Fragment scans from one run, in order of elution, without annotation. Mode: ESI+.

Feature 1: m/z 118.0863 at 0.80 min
99.0434 (16), 118.0853 (100)

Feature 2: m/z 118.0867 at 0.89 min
99.0454 (24), 118.0872 (100)

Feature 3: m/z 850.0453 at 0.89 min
175.9931 (28), 257.8754 (31), 265.0078 (27), 284.8913 (35), 330.9509 (49), 470.9624 (27), 497.8771 (28), 515.9181 (31), 543.0046 (31), 543.9640 (27), 607.8621 (33), 632.9703 (41), 646.1217 (29), 805.9811 (34), 808.0035 (100), 808.9889 (40), 809.9874 (33), 850.0352 (27)

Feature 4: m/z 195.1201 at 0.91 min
89.0633 (95), 115.0526 (32), 133.0917 (100), 135.0390 (76), 163.0386 (79)

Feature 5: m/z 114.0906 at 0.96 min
113.0295 (44), 114.0526 (14), 114.0674 (38), 114.0938 (100)

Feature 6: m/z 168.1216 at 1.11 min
79.9877 (9), 98.9524 (58), 128.0198 (77), 133.0825 (74), 143.9958 (100), 149.9516 (80), 149.9594 (30), 149.9691 (68), 151.0945 (83)

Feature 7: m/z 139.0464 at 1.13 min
84.9589 (36), 97.0670 (45), 102.9681 (100), 115.9669 (45), 120.9780 (30), 121.0368 (45), 131.8515 (35), 139.0439 (85)

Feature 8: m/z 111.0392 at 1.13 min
79.0185 (88), 87.0050 (95), 96.0112 (100), 98.9484 (15), 111.0389 (92)

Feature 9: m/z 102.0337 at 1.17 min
88.0229 (37), 97.0286 (100)

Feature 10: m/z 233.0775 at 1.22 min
135.0759 (31), 138.9994 (29), 146.0426 (41), 153.0951 (34), 173.0126 (36), 189.0380 (26), 199.0254 (44), 203.0730 (42), 217.1036 (37), 226.9760 (31), 233.0737 (100)

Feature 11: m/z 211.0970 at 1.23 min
98.9999 (39), 99.0443 (53), 137.0586 (36), 149.0586 (25), 153.0951 (51), 157.0858 (33), 171.1402 (26), 175.0952 (46), 177.1316 (9), 192.9971 (60), 193.1049 (40), 193.1435 (47), 195.1304 (100), 211.0999 (51)

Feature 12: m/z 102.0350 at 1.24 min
79.0181 (41), 88.0257 (100)

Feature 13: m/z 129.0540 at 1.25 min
110.0315 (76), 124.8547 (100)

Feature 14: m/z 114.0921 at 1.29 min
103.0639 (17), 114.0913 (100)

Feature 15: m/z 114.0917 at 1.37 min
86.0638 (13), 114.0918 (100)

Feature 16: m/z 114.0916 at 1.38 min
79.5828 (5), 114.0919 (100)

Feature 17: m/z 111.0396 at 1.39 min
97.0299 (82), 99.0177 (100)

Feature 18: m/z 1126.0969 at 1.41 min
188.0707 (100), 189.0735 (24), 190.0753 (29), 205.0973 (90), 206.0952 (38), 209.0771 (22), 248.9171 (22), 249.0613 (23), 255.1277 (45), 413.9311 (44), 658.8419 (22), 872.0262 (21), 885.9473 (23), 902.0909 (25), 922.0005 (35), 1011.9433 (21), 1021.3497 (20), 1081.9818 (28)

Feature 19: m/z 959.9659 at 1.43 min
183.1023 (20), 227.0748 (16), 294.2070 (23), 342.9966 (30), 379.0076 (18), 456.9481 (31), 472.2274 (20), 583.4636 (25), 659.0052 (31), 778.1205 (29), 780.0847 (26), 801.9960 (16), 823.9997 (18), 873.9059 (40), 906.0121 (27), 950.0298 (34), 957.9872 (20), 959.9676 (100)

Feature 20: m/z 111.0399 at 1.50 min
79.0198 (100), 96.0084 (82), 99.0117 (91), 109.0287 (54), 111.0363 (82)

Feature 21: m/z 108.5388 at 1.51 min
90.8231 (40), 92.2801 (33), 98.1335 (30), 98.5107 (100)

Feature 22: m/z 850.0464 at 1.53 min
234.9668 (28), 255.9731 (31), 277.0309 (40), 337.9492 (33), 364.9486 (27), 372.1193 (24), 403.1946 (28), 461.9976 (28), 563.4181 (42), 606.9214 (27), 636.6066 (37), 695.9799 (30), 728.8571 (34), 778.9302 (30), 807.9992 (100), 808.9896 (35), 819.8391 (27), 850.0418 (64)

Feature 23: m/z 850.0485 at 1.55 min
248.9077 (36), 251.1017 (27), 254.9088 (15), 254.9627 (29), 319.9309 (29), 359.9530 (33), 431.9556 (19), 451.9560 (20), 462.8698 (25), 690.1269 (15), 728.9163 (24), 746.8767 (31), 805.2648 (31), 808.0016 (100), 809.0030 (19), 810.5423 (26), 847.9503 (22), 850.0515 (19)

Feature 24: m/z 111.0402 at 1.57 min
79.0164 (64), 97.0240 (42), 99.0158 (100), 100.0113 (89)

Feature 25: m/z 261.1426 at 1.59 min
84.0544 (41), 86.0957 (37), 107.0842 (46), 130.0658 (52), 132.1038 (58), 133.1077 (42), 187.1323 (31), 197.1898 (31), 219.0616 (48), 225.1796 (26), 244.1235 (30), 261.1411 (100)

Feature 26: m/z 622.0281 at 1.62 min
225.0155 (20), 292.9195 (37), 329.9536 (24), 331.9571 (32), 342.0180 (28), 370.9583 (47), 391.9969 (34), 451.2715 (27), 456.9608 (31), 502.2426 (26), 521.4962 (36), 532.9026 (43), 539.9886 (30), 540.0210 (42), 558.0376 (23), 560.9718 (22), 605.3651 (29), 622.0258 (100)

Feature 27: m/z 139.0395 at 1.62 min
84.9608 (69), 93.0705 (80), 98.9584 (73), 102.9696 (100), 116.9624 (70), 122.0452 (100)

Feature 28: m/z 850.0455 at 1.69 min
244.9282 (29), 247.0015 (25), 394.9389 (30), 459.9834 (40), 542.9219 (25), 543.9507 (53), 545.1754 (32), 561.9945 (40), 565.9601 (30), 657.0018 (29), 659.8379 (53), 676.9831 (27), 699.9067 (26), 749.9064 (42), 761.2504 (30), 789.9775 (30), 807.9955 (100), 850.0392 (33)

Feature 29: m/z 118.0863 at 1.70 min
92.1218 (28), 118.0862 (100)

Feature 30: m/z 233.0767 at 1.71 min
186.1113 (91), 187.0019 (100), 187.0699 (94), 201.2218 (56), 214.9619 (47), 215.1747 (91)

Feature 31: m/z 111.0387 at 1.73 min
88.0205 (36), 91.0298 (60), 96.0104 (10), 97.0319 (100), 99.0137 (67), 100.0292 (48), 100.0550 (33), 106.9074 (26), 108.0719 (17)

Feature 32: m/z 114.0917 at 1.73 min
97.0319 (28), 114.0932 (100)

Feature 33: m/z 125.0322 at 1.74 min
124.0874 (100), 125.0282 (40), 125.0939 (34), 125.1125 (13)

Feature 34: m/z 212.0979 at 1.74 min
97.0691 (50), 107.0822 (35), 140.0020 (46), 144.0006 (17), 149.0605 (99), 171.1377 (34), 175.0372 (42), 195.1221 (100), 199.0872 (17)

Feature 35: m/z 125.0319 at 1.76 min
107.0678 (36), 112.0320 (49), 125.0347 (100)

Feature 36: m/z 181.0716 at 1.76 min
97.9642 (46), 113.9656 (44), 118.9444 (39), 139.9620 (50), 141.9611 (48), 159.9683 (50), 163.0793 (42), 163.9411 (34), 164.0352 (14), 181.0743 (100)

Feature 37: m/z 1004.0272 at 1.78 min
189.0518 (37), 336.1356 (45), 413.0703 (60), 445.0055 (30), 509.0330 (29), 618.1936 (45), 623.1115 (39), 629.6940 (44), 654.5986 (27), 656.3850 (28), 656.5582 (28), 683.5001 (39), 746.9637 (34), 885.9478 (29), 914.8901 (33), 922.0052 (25), 943.9949 (100), 945.0172 (25)

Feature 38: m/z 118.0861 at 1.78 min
102.0554 (28), 118.0878 (100)

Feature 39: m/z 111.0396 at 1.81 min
78.0018 (50), 87.0055 (59), 88.0242 (100), 88.1193 (22), 97.0221 (44), 99.0118 (51)

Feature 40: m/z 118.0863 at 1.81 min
118.0872 (100), 118.1112 (11)

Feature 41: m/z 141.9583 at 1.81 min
88.0298 (17), 95.0874 (63), 97.0671 (72), 100.1187 (62), 101.0177 (18), 102.0273 (100), 113.0992 (72), 118.9726 (18)

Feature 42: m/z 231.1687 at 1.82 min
104.1404 (33), 109.0641 (31), 132.0996 (38), 148.0168 (42), 151.9535 (29), 154.9999 (11), 186.1682 (24), 188.1344 (34), 197.1536 (29), 205.0125 (35), 213.0860 (36), 231.1689 (100)

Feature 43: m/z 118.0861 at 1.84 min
114.5435 (24), 118.0847 (100)

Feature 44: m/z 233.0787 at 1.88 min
95.0641 (33), 136.9143 (12), 151.0750 (35), 164.0429 (48), 172.0960 (34), 173.0754 (32), 187.9900 (30), 197.0782 (43), 214.1057 (43), 233.0809 (100)

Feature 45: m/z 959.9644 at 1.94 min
217.0449 (50), 259.9578 (39), 319.1313 (34), 371.6593 (41), 556.8829 (39), 607.1075 (29), 613.5411 (33), 632.0754 (36), 645.1620 (47), 782.7576 (38), 836.8604 (30), 843.7352 (36), 857.0861 (30), 870.4948 (60), 876.7407 (30), 903.3453 (28), 955.4172 (31), 959.9719 (100)

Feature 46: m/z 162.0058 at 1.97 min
87.0421 (73), 99.0830 (79), 105.0288 (100), 109.0744 (77), 125.9879 (79), 131.0516 (95), 131.1540 (29), 137.9794 (33), 142.9362 (61), 145.0832 (48)

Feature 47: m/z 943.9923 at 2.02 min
225.0066 (24), 278.1040 (31), 297.1411 (25), 298.1448 (23), 368.1494 (23), 514.9658 (22), 537.0270 (44), 574.0422 (27), 610.0549 (28), 640.0270 (30), 667.1752 (22), 709.1876 (23), 715.2197 (24), 753.0118 (22), 775.1953 (22), 883.1390 (23), 919.3808 (23), 943.9832 (100)

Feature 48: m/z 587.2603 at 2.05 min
201.0621 (49), 209.0570 (77), 227.0358 (44), 229.0893 (37), 267.1382 (40), 297.1396 (63), 311.1341 (37), 315.1803 (38), 321.6541 (45), 327.1357 (37), 329.1243 (40), 373.1144 (38), 399.1174 (45), 501.1783 (58), 515.0019 (40), 570.2382 (41), 585.3329 (45), 587.2650 (100)

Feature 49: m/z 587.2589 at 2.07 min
182.7985 (24), 183.0426 (43), 194.0259 (23), 203.0334 (30), 221.0374 (23), 260.1662 (25), 267.1903 (24), 268.0716 (25), 269.0806 (23), 281.0824 (26), 297.1431 (30), 310.0997 (37), 311.1523 (25), 313.1115 (23), 314.1013 (23), 355.0927 (28), 373.1003 (22), 587.2615 (100)

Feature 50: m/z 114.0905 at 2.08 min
113.0210 (30), 114.0924 (100), 114.3266 (8)

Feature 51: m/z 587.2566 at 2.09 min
96.0026 (52), 202.0601 (100), 209.0254 (44), 209.0685 (48), 228.0885 (45), 249.0645 (56), 252.1139 (48), 267.1545 (50), 268.1010 (45), 290.0651 (47), 297.1385 (82), 298.1372 (45), 313.1106 (98), 416.1140 (48), 450.1742 (52), 458.6793 (44), 459.1765 (57), 587.2615 (47)

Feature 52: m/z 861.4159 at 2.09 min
183.0469 (31), 226.0306 (32), 268.0988 (34), 297.1399 (31), 313.0663 (32), 313.1127 (30), 330.1089 (37), 371.1230 (61), 373.1017 (30), 415.1026 (32), 459.1903 (36), 481.1816 (30), 501.1729 (63), 501.2126 (49), 543.2828 (36), 587.2570 (100), 588.2733 (57), 591.2928 (35)

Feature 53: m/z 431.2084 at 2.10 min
92.1236 (37), 160.1050 (44), 240.1242 (38), 257.1495 (100), 257.1927 (34), 267.7007 (33), 270.1195 (36), 275.1581 (47), 284.2005 (31), 287.1270 (34), 316.1941 (33), 329.1200 (37), 347.0029 (38), 373.1017 (39), 379.1818 (38), 384.0984 (34), 415.1252 (50), 417.2868 (37)

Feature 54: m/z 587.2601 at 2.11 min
158.1115 (27), 201.0507 (39), 202.0404 (34), 227.0389 (30), 240.0587 (31), 262.0647 (27), 286.1040 (28), 293.6856 (35), 297.1412 (63), 298.1414 (26), 313.1139 (46), 373.1031 (26), 450.1954 (31), 453.6608 (29), 459.1750 (27), 502.1893 (25), 503.1922 (42), 587.2565 (100)

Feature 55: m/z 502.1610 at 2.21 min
123.0443 (25), 137.0599 (86), 167.0687 (32), 202.0403 (24), 203.0475 (26), 252.0759 (23), 263.0955 (22), 303.1201 (24), 358.6829 (24), 386.1035 (23), 441.1096 (28), 445.2024 (25), 448.2149 (45), 451.3813 (23), 464.0208 (27), 499.2532 (24), 500.2397 (27), 502.1601 (100)

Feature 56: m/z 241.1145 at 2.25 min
106.0336 (39), 114.0653 (49), 130.0551 (49), 139.0884 (43), 144.0626 (42), 164.0785 (41), 176.0353 (42), 181.0849 (100), 184.7928 (30), 185.0821 (25), 199.0085 (47), 204.8417 (51), 207.0956 (46), 222.1204 (29), 223.1378 (36), 225.1475 (53), 225.1825 (52), 229.1736 (36)

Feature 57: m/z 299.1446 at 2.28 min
82.0274 (84), 87.0570 (74), 103.0721 (56), 167.1074 (66), 183.1723 (50), 185.0768 (67), 195.2074 (55), 195.9385 (58), 205.0126 (67), 227.1228 (73), 232.0628 (80), 235.1102 (55), 257.2422 (72), 263.0827 (52), 268.0783 (95), 277.0796 (80), 283.1701 (51), 297.1949 (100)

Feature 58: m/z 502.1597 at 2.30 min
171.0623 (34), 189.0928 (29), 201.0217 (34), 219.1676 (38), 255.1089 (34), 277.1800 (35), 283.1494 (28), 284.1471 (31), 299.0243 (40), 317.0856 (36), 318.0740 (30), 320.9915 (27), 322.1715 (36), 361.0779 (47), 409.7317 (31), 432.9769 (36), 483.3515 (37), 502.1570 (100)

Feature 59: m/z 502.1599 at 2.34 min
123.0422 (21), 163.1149 (21), 168.0699 (23), 186.0897 (22), 229.0624 (36), 234.2028 (21), 267.1028 (24), 270.0348 (22), 273.1570 (32), 278.1407 (22), 281.1392 (25), 293.0456 (24), 305.1399 (32), 343.2289 (26), 352.0689 (27), 394.0229 (22), 470.1479 (21), 502.1602 (100)

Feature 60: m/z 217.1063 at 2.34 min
98.9782 (5), 112.0700 (38), 139.0734 (45), 143.0837 (45), 155.0668 (48), 170.0784 (54), 181.0878 (31), 183.0971 (35), 194.9853 (32), 199.0949 (47), 199.1545 (15), 200.0955 (52), 217.1045 (100)

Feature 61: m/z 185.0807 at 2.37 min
84.9590 (36), 110.0358 (50), 123.0781 (57), 125.0636 (64), 126.0593 (29), 149.1461 (39), 153.0586 (67), 154.0707 (37), 162.0086 (32), 168.9834 (41), 179.9766 (22), 185.0777 (100)

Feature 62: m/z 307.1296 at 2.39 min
107.0742 (37), 111.0830 (42), 162.0214 (35), 166.0477 (37), 175.0714 (45), 177.0920 (35), 179.0468 (92), 180.0528 (42), 203.0901 (45), 213.1180 (41), 232.0628 (50), 238.0701 (55), 262.1034 (37), 267.0799 (50), 273.1602 (38), 274.1566 (38), 276.8723 (42), 307.1331 (100)

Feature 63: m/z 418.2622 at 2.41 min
101.0571 (40), 132.1120 (41), 133.0894 (52), 145.0829 (34), 156.0709 (39), 177.0946 (39), 177.1216 (46), 203.0532 (33), 217.0889 (35), 231.1854 (33), 250.2205 (34), 289.1450 (34), 295.1700 (39), 401.2398 (100), 402.2489 (54), 403.2068 (34), 416.1506 (61), 416.2458 (38)

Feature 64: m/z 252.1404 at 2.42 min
97.0279 (62), 101.0597 (71), 104.8537 (56), 118.0550 (56), 135.1245 (62), 136.0481 (62), 148.0531 (88), 153.0656 (100), 169.1230 (46), 176.9333 (73), 193.0469 (59), 193.0773 (45), 205.1264 (62), 213.0686 (77), 215.1134 (47), 216.1106 (82), 217.0948 (67), 235.1436 (63)

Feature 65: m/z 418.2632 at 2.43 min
121.0983 (36), 133.0848 (33), 149.0222 (31), 151.9755 (30), 159.0703 (29), 167.9976 (49), 171.1429 (31), 186.1384 (41), 189.1144 (38), 223.0963 (33), 228.1485 (30), 233.1360 (35), 246.1148 (33), 340.1823 (31), 400.1906 (38), 401.2339 (50), 402.2462 (100), 403.2236 (33)

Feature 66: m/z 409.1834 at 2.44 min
115.0824 (18), 153.0631 (15), 163.1072 (20), 164.9480 (19), 177.0126 (18), 184.0774 (15), 199.9744 (21), 214.8802 (16), 226.0485 (19), 229.0743 (18), 236.8844 (19), 265.1341 (18), 266.1839 (23), 276.1515 (18), 278.1637 (15), 281.1457 (23), 391.0214 (17), 409.1808 (100)

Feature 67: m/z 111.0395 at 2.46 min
81.5240 (70), 87.0041 (68), 97.5280 (39), 98.5110 (100), 99.0148 (63), 99.3821 (13), 100.7762 (37), 107.5168 (55), 111.0432 (59)

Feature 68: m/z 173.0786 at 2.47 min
151.5446 (13), 154.9925 (28), 173.0780 (100)

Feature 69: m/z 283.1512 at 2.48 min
121.1006 (25), 122.1046 (26), 139.1167 (29), 163.0718 (19), 173.1539 (30), 177.1265 (13), 185.1120 (32), 211.0885 (27), 241.0208 (20), 243.1318 (19), 248.0868 (19), 249.1118 (24), 265.1407 (17), 266.2717 (30), 267.1314 (23), 267.2262 (30), 281.1093 (21), 283.1497 (100)

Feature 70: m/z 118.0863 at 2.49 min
99.0495 (48), 99.9457 (41), 118.0880 (100)

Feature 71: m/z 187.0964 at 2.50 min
81.0687 (19), 95.0874 (31), 123.0792 (55), 139.9715 (30), 141.0879 (32), 142.0986 (21), 144.0412 (27), 151.0732 (50), 153.0878 (16), 158.1141 (18), 169.0835 (24), 170.0939 (26), 171.0997 (24), 181.1199 (5), 187.1000 (100)

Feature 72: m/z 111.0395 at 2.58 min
88.0204 (50), 90.7323 (14), 96.5117 (48), 98.5133 (100), 98.7785 (16), 99.0177 (56), 108.5312 (58)

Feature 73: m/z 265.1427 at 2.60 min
81.0669 (37), 106.0643 (35), 131.0698 (20), 139.0768 (39), 147.1209 (39), 167.0662 (30), 173.1146 (26), 176.1013 (24), 187.1092 (29), 199.0731 (30), 213.1100 (31), 221.1172 (36), 231.1249 (32), 247.0520 (45), 247.1607 (30), 247.2013 (30), 249.1146 (30), 265.1394 (100)

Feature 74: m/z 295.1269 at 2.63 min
121.0043 (24), 133.0519 (42), 133.0688 (32), 139.0504 (100), 151.0555 (28), 160.0598 (22), 161.1002 (25), 177.1264 (24), 205.0410 (22), 206.0871 (21), 219.0323 (26), 225.9828 (22), 237.1109 (27), 259.0996 (22), 277.1204 (27), 293.1170 (29), 293.1476 (33), 295.1262 (59)

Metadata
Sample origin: Homo sapiens
Acquired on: maXis
Sample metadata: clinical group: healthy; method: C18 positive ESI, maXis Q-TOF; treatment: common beauty products applied; material: skin swab, Face; time: week 6.5
Project: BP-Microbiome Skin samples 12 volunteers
